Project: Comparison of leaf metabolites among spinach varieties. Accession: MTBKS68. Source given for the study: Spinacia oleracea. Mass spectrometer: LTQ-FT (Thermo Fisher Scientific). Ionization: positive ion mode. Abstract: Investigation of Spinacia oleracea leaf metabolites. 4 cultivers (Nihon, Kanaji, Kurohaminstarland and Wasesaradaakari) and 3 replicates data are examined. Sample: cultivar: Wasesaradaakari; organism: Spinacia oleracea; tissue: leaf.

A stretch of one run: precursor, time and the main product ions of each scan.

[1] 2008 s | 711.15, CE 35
Peak m/z	359.10	353.14	344.11	260.18
int	100	7	12	5

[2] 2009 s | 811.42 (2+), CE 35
Peak m/z	1222.52	1165.53	1164.50	1066.53	788.33	736.87	722.73	680.66	679.89	666.19
int	6	13	7	6	13	100	13	43	15	12

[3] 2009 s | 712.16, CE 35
Peak m/z	599.47	360.11	359.09	354.13	352.99	345.13	344.06	271.07	261.03	260.06
int	8	100	99	7	10	10	13	3	3	5

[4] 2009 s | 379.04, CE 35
Peak m/z	311.09	310.15
int	100	45

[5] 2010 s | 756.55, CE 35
Peak m/z	709.95	599.89	573.28	554.18	518.37	500.45	496.58	489.54	329.13	315.05
int	81	100	79	76	89	73	81	64	79	66

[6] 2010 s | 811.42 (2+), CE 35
Peak m/z	1222.61	1165.52	793.60	788.62	737.45	736.75	722.93	680.99	680.19	666.18
int	9	21	12	21	36	100	13	17	55	19

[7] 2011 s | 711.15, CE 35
Peak m/z	359.07	353.09	344.17	260.13
int	100	9	12	4

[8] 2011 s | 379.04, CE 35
Peak m/z	310.95	309.98
int	100	30

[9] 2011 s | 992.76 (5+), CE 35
Peak m/z	1274.37	1273.77	1107.34	1104.67	1064.55	1048.02	949.05	830.94	764.57	763.89
int	32	61	59	100	41	57	45	32	66	30

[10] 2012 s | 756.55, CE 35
Peak m/z	738.95	604.13	600.60	599.44	500.39	496.41	478.34	476.59	330.03	329.12
int	31	33	83	29	100	42	45	31	52	28

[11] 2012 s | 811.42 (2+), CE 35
Peak m/z	1222.66	1165.47	793.56	788.51	737.46	736.82	722.70	681.00	680.24	666.13
int	9	22	12	22	36	100	13	22	66	16

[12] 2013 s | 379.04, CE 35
Peak m/z	310.92	309.92
int	100	29

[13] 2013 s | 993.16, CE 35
Peak m/z	949.71	944.74	934.58	911.74	849.44	831.01	821.20	764.87	755.96	666.41
int	60	100	49	72	32	40	39	47	64	55

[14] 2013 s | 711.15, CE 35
Peak m/z	359.09	353.04	344.21	260.20
int	100	8	8	4

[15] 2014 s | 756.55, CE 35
Peak m/z	664.46	609.23	600.37	573.31	520.55	500.25	496.18	478.48	448.15	330.10
int	47	63	40	21	18	100	70	43	16	25

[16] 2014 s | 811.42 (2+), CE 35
Peak m/z	1165.53	1164.55	794.04	788.53	737.46	736.73	722.80	680.91	680.16	666.17
int	22	13	11	27	48	100	10	14	60	10

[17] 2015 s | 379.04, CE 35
Peak m/z	311.05	309.98
int	100	31

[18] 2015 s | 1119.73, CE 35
Peak m/z	1101.34	1093.10	957.41	953.42	860.25	855.77	612.80	596.44
int	13	100	83	37	32	62	66	36

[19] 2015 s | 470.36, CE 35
Peak m/z	429.34	428.57	424.00	402.93	389.74	388.43	341.69	330.80	302.17	301.43
int	100	33	36	63	34	33	40	84	39	36

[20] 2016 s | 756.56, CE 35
Peak m/z	666.11	608.65	600.48	582.24	505.52	500.39	496.35	478.65	362.69	330.12
int	13	31	12	21	36	100	58	12	12	14

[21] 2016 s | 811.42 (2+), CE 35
Peak m/z	1165.54	1164.56	793.92	788.21	737.45	736.74	722.73	680.92	680.16	666.54
int	18	11	9	17	25	100	11	15	42	12

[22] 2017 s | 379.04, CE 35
Peak m/z	310.96	309.99
int	100	30

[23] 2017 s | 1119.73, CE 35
Peak m/z	957.37	788.35	777.29	699.33	503.03
int	44	100	67	49	36

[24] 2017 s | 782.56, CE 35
Peak m/z	764.66	736.23	727.28	725.32	718.93	699.59	684.40	667.00	620.16	522.20
int	77	88	100	39	38	44	61	58	68	43

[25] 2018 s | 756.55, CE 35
Peak m/z	718.10	609.56	601.37	600.20	577.35	500.27	496.57	478.41	330.36	327.36
int	17	15	31	37	23	81	100	81	33	17

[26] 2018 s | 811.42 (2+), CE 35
Peak m/z	1165.52	1164.54	793.77	788.53	737.45	736.76	723.03	680.99	680.21	666.24
int	15	8	10	18	30	100	13	12	49	16

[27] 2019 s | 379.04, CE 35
Peak m/z	310.96	309.98
int	100	32

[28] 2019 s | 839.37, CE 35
Peak m/z	731.41	709.34	613.54	601.28	583.10	579.16	559.30	545.39	453.53	313.43
int	16	9	100	19	18	16	10	8	11	15

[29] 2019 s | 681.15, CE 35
Peak m/z	353.11	329.10	314.05	260.07
int	3	100	17	3

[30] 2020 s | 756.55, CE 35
Peak m/z	738.62	644.33	609.29	601.72	573.38	526.46	500.27	496.31	485.50	478.30
int	35	18	18	34	18	47	98	61	23	100
